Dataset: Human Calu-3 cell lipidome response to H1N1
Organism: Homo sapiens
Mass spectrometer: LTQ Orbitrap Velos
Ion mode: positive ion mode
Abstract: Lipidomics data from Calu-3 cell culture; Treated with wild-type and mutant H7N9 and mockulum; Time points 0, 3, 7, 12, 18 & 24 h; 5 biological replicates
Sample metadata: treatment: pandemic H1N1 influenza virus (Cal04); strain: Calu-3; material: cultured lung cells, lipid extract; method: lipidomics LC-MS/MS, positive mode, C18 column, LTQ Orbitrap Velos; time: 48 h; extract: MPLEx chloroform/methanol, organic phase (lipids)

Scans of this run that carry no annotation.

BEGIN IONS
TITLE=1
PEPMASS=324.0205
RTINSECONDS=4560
263.9650 100
264.9182 46
305.3038 9
306.2459 26
307.1305 7
END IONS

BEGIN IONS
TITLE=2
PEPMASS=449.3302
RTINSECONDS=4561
142.1249 16
289.1157 11
290.1403 15
291.2112 24
308.2971 8
309.2003 14
331.3672 7
385.2947 7
389.2349 48
391.2646 24
393.3924 15
406.4458 14
407.3550 12
417.8469 10
420.8908 15
431.3747 100
432.3577 34
440.8342 14
END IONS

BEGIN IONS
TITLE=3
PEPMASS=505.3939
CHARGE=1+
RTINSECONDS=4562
123.0814 5
403.2319 7
417.4030 4
445.1049 23
446.1513 14
447.2637 19
448.4563 9
459.4557 8
463.2913 4
477.8509 5
484.2912 4
487.3834 100
488.2145 52
489.0915 9
497.3872 7
499.0597 4
END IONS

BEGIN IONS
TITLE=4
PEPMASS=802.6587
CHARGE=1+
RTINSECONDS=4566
184.0225 100
784.6917 13
785.4299 8
END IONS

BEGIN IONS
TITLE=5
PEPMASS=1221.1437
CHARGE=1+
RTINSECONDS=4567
388.9956 15
393.0273 16
630.8021 15
695.5677 31
861.7910 26
905.9907 23
911.5211 17
920.0247 84
1008.7983 29
1090.7407 32
1163.4088 23
1165.2302 68
1170.3253 18
1174.3346 22
1176.5420 48
1177.8907 24
1203.2953 100
1204.2917 20
END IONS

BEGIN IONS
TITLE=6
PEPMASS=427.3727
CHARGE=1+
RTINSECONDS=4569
95.0843 5
101.0584 80
109.0996 7
111.0425 100
123.0787 6
129.0529 35
139.1091 6
185.1148 5
234.1093 6
312.9175 15
END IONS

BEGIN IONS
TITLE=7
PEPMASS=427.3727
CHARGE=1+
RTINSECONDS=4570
128.9792 12
185.1048 5
269.1413 100
287.1743 24
315.2733 8
409.3274 14
410.2921 8
END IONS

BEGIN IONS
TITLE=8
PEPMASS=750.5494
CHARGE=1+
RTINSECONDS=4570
184.0704 100
185.0740 18
186.0751 7
361.2674 4
387.2829 7
398.9897 9
399.9908 11
400.9910 25
END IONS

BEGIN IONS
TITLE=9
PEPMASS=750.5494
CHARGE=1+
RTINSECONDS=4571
184.0661 62
361.2918 16
364.3373 67
387.3979 43
390.2961 61
493.5195 15
495.4588 14
609.4187 32
663.5277 14
665.2351 18
690.6525 24
692.0453 100
693.0093 56
707.5076 24
732.2582 72
732.9159 49
733.7013 53
735.0399 14
END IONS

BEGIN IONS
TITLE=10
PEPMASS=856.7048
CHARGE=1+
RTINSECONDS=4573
184.0045 100
838.8724 4
END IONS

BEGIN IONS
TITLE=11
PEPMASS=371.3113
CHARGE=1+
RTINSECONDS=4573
95.0843 5
101.0585 31
106.0848 9
109.0997 7
111.0425 69
116.9664 27
129.0528 54
133.0840 15
147.0632 7
195.0330 100
268.2601 13
268.9453 10
285.0060 19
353.2797 5
355.0648 8
371.3154 18
END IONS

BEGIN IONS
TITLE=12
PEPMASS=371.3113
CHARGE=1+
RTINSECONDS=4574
129.0423 22
147.0254 24
241.1029 33
259.1522 100
311.3147 5
353.3295 18
354.3675 14
355.0973 37
END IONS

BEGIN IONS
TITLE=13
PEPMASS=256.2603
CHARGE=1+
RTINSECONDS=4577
156.1014 16
158.0858 5
168.1053 5
172.1949 6
179.0880 10
196.1122 34
198.2006 9
200.2185 7
210.1712 6
214.0492 9
220.2202 13
221.1790 8
228.1405 16
238.2233 100
239.1644 61
240.1161 6
END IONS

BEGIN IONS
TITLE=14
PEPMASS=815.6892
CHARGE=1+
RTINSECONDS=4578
184.0814 95
336.1060 4
468.7173 5
489.2838 5
559.3900 5
645.4371 5
668.5210 4
755.5011 7
756.6890 5
758.7783 6
773.4685 4
779.6904 11
792.9482 9
797.7108 100
798.5371 21
END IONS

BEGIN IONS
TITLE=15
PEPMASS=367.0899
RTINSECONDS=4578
95.0843 82
97.1001 48
109.0997 85
121.0991 43
123.0906 43
123.1151 58
137.1059 61
137.1303 47
149.1297 40
159.1142 36
181.0215 38
207.9601 44
224.9786 43
266.9834 41
281.9038 86
309.0038 100
324.9000 59
349.2408 71
END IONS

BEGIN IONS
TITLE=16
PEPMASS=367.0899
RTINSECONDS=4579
306.9847 6
309.0074 100
340.0466 36
349.2291 23
END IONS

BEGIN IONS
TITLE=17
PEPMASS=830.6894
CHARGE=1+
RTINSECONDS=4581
184.0518 100
END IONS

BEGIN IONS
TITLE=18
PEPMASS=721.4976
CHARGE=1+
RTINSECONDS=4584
184.0082 100
185.0634 12
351.2142 6
413.2953 7
593.0566 7
660.5986 7
661.4158 20
662.2859 8
663.4042 26
665.3186 7
675.6355 8
685.6121 13
689.6211 8
694.8440 6
702.8326 17
703.5763 38
704.5493 27
712.0127 11
END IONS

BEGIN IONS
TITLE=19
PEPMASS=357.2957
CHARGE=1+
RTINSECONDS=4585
95.0843 5
115.0375 100
116.9672 6
149.1289 7
174.9766 5
194.1802 5
207.9688 10
224.9758 11
257.8454 5
266.9860 6
272.9111 13
286.0063 6
286.8916 6
287.0018 17
314.9231 8
332.9313 12
335.0252 5
339.2691 5
END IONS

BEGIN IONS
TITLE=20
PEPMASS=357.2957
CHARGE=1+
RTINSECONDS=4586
113.1122 10
115.0684 40
133.0658 27
226.8264 16
245.0943 100
257.0491 4
265.3206 13
269.2281 5
283.2464 6
294.3597 5
297.1148 23
297.9674 5
299.0611 6
299.9874 8
313.3202 5
325.2874 4
339.2288 88
340.2185 25
END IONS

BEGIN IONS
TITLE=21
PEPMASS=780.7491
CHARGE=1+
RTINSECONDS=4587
388.2371 20
490.2154 20
495.8360 18
600.0176 26
607.6121 19
663.7848 19
696.1620 22
698.7012 18
720.4026 17
721.5040 100
737.7589 27
738.8761 19
747.6350 19
750.1754 19
751.8392 19
762.4968 72
763.6210 88
772.4722 21
END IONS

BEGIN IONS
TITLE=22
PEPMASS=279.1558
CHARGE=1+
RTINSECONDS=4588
95.0842 27
107.0841 10
109.0997 18
119.0838 11
121.0994 15
123.0788 21
123.1155 17
130.0845 10
135.1149 14
149.0214 100
201.0428 17
205.9707 14
207.9672 14
219.0378 28
222.9753 12
224.9744 10
261.1595 18
261.2113 13
END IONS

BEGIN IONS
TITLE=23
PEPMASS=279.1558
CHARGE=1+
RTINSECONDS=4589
123.1113 6
149.1187 17
167.0952 13
181.2139 4
189.1801 4
193.1835 4
205.0718 100
221.1603 14
233.2860 14
235.2856 7
237.2296 8
243.2323 13
261.2558 97
262.1828 11
END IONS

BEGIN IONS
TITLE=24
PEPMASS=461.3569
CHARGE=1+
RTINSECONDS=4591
141.0508 45
155.1914 34
289.1957 64
303.1998 48
307.1669 21
321.2689 10
325.2899 12
383.1809 11
387.2690 17
401.1871 58
403.3243 50
405.1838 10
417.4227 15
419.0707 26
425.2814 21
429.4086 16
443.3025 100
444.3351 76
END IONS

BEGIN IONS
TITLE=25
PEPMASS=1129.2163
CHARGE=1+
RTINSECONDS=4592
721.7363 25
779.0834 21
792.7465 19
829.9099 22
845.1879 18
857.7256 19
989.1554 14
1018.2299 17
1023.2974 15
1068.8541 55
1071.6383 14
1082.9940 36
1084.7751 13
1087.3618 36
1093.1123 40
1110.8956 100
1112.2419 32
1120.4929 34
END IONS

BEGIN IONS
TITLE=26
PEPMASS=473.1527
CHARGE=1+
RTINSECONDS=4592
116.9664 16
195.0331 100
237.0794 27
305.0894 12
319.1058 5
361.1510 52
417.2130 58
END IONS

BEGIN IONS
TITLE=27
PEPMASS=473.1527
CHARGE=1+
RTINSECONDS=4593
195.0892 8
237.0696 96
396.4624 4
412.9766 16
414.1874 6
415.3248 8
417.2531 100
428.4488 4
431.3167 5
437.3341 7
443.0506 6
453.2505 6
454.4102 12
455.4761 45
456.4309 11
END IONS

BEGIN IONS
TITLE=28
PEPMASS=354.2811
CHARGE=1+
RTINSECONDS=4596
103.0727 100
118.1580 8
175.1714 89
294.2044 9
318.3296 5
336.2227 25
337.2211 54
END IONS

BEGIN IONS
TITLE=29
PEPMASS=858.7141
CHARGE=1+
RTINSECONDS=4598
183.9987 100
185.0967 10
186.0599 9
573.4818 4
717.7289 7
746.7988 5
812.6106 5
826.9050 6
840.6582 31
841.5438 22
END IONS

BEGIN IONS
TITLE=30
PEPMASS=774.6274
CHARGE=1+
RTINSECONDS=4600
184.0031 100
714.5592 6
756.5986 7
END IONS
